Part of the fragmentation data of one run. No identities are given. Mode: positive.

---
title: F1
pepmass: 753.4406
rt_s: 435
peak_mz: [753.441,184.074,525.305,467.262,565.338,507.289,526.311,229.144,439.227,751.431,479.261]
y: [999,333,74,34,32,27,16,16,16,11,11]

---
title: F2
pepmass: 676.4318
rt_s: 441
peak_mz: [257.176,271.192,215.129,427.268,189.113,203.128,239.165,513.344,129.054,272.196,258.179,184.074,471.294,153.094,125.096,171.101,457.283,641.390]
y: [999,966,345,303,296,270,245,200,176,163,161,152,152,122,120,114,99,99]

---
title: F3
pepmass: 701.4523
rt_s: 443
peak_mz: [257.176,427.271,189.113,171.102,513.344,239.165,428.274,683.438,125.096,258.179,409.261,153.092,221.155,514.347,684.440,184.074,190.116,495.334]
y: [999,774,459,316,298,245,205,185,161,148,119,114,97,83,82,74,51,32]

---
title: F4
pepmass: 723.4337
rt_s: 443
peak_mz: [723.433,257.177,467.262,428.275,535.329,189.114,258.179,429.276,685.450,259.181]
y: [999,14,11,11,9,8,8,8,7,7]

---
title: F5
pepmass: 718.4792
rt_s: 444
peak_mz: [257.176,427.272,513.346,189.113,683.442,428.275,171.103,239.166,684.447,258.179,514.350,409.261,184.075,125.096,221.155,153.092,190.118,665.428]
y: [999,983,400,363,326,250,203,180,145,144,127,109,106,89,84,60,40,36]

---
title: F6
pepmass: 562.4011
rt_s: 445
peak_mz: [271.192,203.129,257.176,189.113,343.250,125.096,239.165,171.103,441.286,185.118,513.345,153.091,272.195,221.155,344.252,258.180,97.099,190.116]
y: [999,735,570,477,454,431,314,248,237,205,189,178,150,133,107,96,91,76]

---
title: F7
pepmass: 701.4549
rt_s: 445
peak_mz: [257.176,427.271,189.113,184.074,171.103,513.346,239.166,683.440,428.274,258.179,125.097,153.092,221.155,409.260,684.445,514.346,143.109,190.117]
y: [999,747,503,306,270,268,245,198,184,175,158,137,130,117,78,75,46,41]

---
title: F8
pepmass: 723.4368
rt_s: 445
peak_mz: [723.432,257.176,467.263,184.072,535.322,189.111,495.291,239.165,147.100,361.273,258.180,427.271,507.290,259.182]
y: [999,25,21,14,12,11,11,6,6,6,6,6,5,5]

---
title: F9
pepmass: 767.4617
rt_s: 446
peak_mz: [767.460,184.074,539.324,765.443,453.250,579.354,257.178]
y: [999,41,11,11,7,7,7]

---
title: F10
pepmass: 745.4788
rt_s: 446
peak_mz: [184.074,257.175,215.129,471.294,189.115,513.344,727.463,229.145,427.270,239.166,171.102,258.181,728.468,472.305,514.347,301.202,221.156,185.073]
y: [999,771,255,245,216,202,195,188,126,111,101,101,83,76,74,69,67,64]

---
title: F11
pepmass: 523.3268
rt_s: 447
peak_mz: [184.074,523.325,104.106,185.078,125.001,506.353,258.117,521.321,341.303]
y: [999,765,132,55,52,42,36,32,31]

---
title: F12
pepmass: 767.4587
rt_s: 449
peak_mz: [767.461,184.074,133.084,257.176,185.080,627.537,765.451,625.527,147.103,343.244,341.306,125.003]
y: [999,181,15,14,13,12,11,11,9,7,6,6]

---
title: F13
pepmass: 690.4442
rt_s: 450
peak_mz: [271.191,257.174,229.145,189.112,203.128,427.268,184.073,471.295,485.313,243.160,513.344,239.164,272.194,655.410,171.100,258.178,125.097,221.154]
y: [999,911,458,360,300,287,239,224,216,207,191,190,157,149,144,143,135,127]

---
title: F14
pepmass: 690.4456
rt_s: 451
peak_mz: [257.175,271.189,189.112,399.275,229.143,243.159,184.073,215.128,203.128,239.165,343.248,427.267,655.439,513.345,125.095,171.100,471.296,569.370]
y: [999,571,474,340,324,287,257,247,212,190,180,179,167,144,142,130,127,120]

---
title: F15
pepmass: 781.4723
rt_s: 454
peak_mz: [781.472,184.073,779.458,146.981,185.078,597.490]
y: [999,287,20,15,12,11]

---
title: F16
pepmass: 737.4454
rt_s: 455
peak_mz: [737.446,184.074,257.177,427.270,271.192,189.114,239.160,481.279,133.083,409.262,211.134,258.178,171.101,549.332,203.125,735.441,229.145,513.343]
y: [999,44,29,16,14,13,13,11,11,9,8,8,7,7,6,6,6,6]

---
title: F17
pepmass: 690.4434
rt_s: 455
peak_mz: [257.175,271.191,184.073,203.127,189.113,171.100,471.302,215.129,239.163,527.361,125.097,177.111,272.192,441.295,285.211,243.158,258.179,221.158]
y: [999,734,587,415,310,275,271,244,234,226,202,195,178,177,167,153,145,138]

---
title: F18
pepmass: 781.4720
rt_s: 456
peak_mz: [781.472,184.073,467.261,507.291,185.076,553.337,597.484,593.367,146.982,743.484,468.268]
y: [999,183,20,12,9,7,7,6,6,6,6]

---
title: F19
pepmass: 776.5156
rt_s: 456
peak_mz: [257.175,485.310,229.143,427.268,741.481,315.216,189.112,513.342,184.073,742.480,171.101,239.164,486.315,399.238,571.386,514.345,683.440,428.273]
y: [999,865,798,754,685,629,529,425,327,312,287,255,247,180,163,160,155,144]

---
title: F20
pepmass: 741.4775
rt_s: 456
peak_mz: [257.175,184.073,189.111,741.479,427.271,239.163,229.143,153.089,738.450,409.257,171.101,739.438,211.133,297.208,221.155,428.273,513.339,125.095]
y: [999,720,699,621,594,371,368,355,333,318,296,294,221,188,184,180,170,165]

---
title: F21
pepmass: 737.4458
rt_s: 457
peak_mz: [737.445,184.073,257.178,189.113,409.261,229.143,427.275,239.165,171.100,153.090,185.077,133.085,513.341,211.131,297.203,271.190,130.094,221.154]
y: [999,265,157,155,102,89,84,84,76,64,59,52,45,44,38,33,26,26]

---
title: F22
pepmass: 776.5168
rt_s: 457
peak_mz: [229.144,257.175,485.311,741.477,513.343,427.270,189.112,184.073,315.216,343.247,399.238,486.315,171.102,742.485,655.404,514.346,239.165,230.146]
y: [999,991,658,590,579,507,474,447,374,257,248,212,209,209,180,159,155,153]

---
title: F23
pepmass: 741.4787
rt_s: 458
peak_mz: [184.073,257.176,427.268,189.111,229.144,239.164,741.482,738.449,739.431,211.131,171.102,153.089,221.151,409.256,603.528,601.519,191.128,428.276]
y: [999,327,261,212,172,168,150,142,129,96,92,91,85,61,58,57,57,53]

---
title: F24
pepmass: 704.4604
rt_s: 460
peak_mz: [184.073,243.159,271.190,257.175,229.145,203.129,427.269,485.312,189.112,399.238,413.253,239.164,125.095,171.101,499.329,272.194,244.164,669.420]
y: [999,574,448,403,246,239,215,209,207,149,136,118,115,111,108,72,72,66]

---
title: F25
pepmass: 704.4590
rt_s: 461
peak_mz: [184.073,243.159,229.143,271.191,485.312,257.175,203.128,499.326,189.112,427.269,441.288,399.237,125.095,239.164,171.102,211.134,244.163,153.092]
y: [999,879,853,510,405,404,318,264,227,223,219,189,188,184,154,151,116,108]

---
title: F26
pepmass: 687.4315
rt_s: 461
peak_mz: [229.143,243.160,271.191,203.128,189.111,257.174,211.133,485.312,125.095,239.164,171.103,153.090,499.326,441.284,427.273,184.072,399.239,244.162]
y: [999,875,609,466,392,353,319,296,288,243,217,216,185,170,149,126,120,109]

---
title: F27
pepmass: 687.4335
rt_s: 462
peak_mz: [229.144,257.175,271.190,189.112,203.128,243.159,125.095,184.074,171.103,441.286,230.148,485.310,399.238,427.266,239.164,211.133,153.090,272.194]
y: [999,746,739,564,465,409,374,263,235,217,213,201,189,182,168,167,162,148]

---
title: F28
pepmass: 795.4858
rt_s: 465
peak_mz: [795.487,184.073,185.074,500.333,257.175,757.494]
y: [999,103,7,6,6,5]

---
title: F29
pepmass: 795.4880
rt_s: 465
peak_mz: [795.487,184.073,793.474]
y: [999,78,6]

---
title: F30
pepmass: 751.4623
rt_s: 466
peak_mz: [751.461,184.073,478.326,257.174,361.272,367.197,177.108,467.261,184.950,495.296,428.271,189.111]
y: [999,36,12,12,11,9,7,6,6,6,6,6]

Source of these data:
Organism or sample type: Homo sapiens
Instrument: maXis
Material: plasma
Project: S aureus infection biomarkers
